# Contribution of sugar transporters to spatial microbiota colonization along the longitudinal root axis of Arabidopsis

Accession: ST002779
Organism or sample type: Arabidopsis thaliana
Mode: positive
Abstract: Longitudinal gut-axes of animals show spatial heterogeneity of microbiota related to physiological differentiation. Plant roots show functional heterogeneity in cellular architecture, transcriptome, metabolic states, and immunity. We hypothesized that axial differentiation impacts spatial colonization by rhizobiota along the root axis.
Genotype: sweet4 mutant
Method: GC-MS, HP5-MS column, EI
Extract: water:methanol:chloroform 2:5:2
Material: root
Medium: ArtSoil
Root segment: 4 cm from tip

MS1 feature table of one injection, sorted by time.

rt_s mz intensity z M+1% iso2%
1550 357.1 3.5e3 - - -
1550 369.1 3.0e3 1 37 -
1550 223.0 3.1e3 - - -
1550 297.0 1.4e3 - - -
1550 505.1 1.3e3 1 45 -
1550 328.0 2.2e3 - - -
1550 415.0 2.1e3 - - -
1550 145.0 1.3e3 - - -
1551 296.0 1.6e3 - - -
1555 316.2 6.4e3 - - -
1556 175.1 3.4e3 - - -
1556 156.9 1.3e3 - - -
1568 156.0 2.1e3 - - -
1574 158.0 1.5e3 - - -
1576 156.0 2.2e3 - - -
1585 156.0 1.7e3 - - -
1600 97.9 1.3e3 - - -
1601 183.1 2.3e3 - - -
1601 96.9 3.3e3 - - -
1602 158.0 1.5e3 - - -
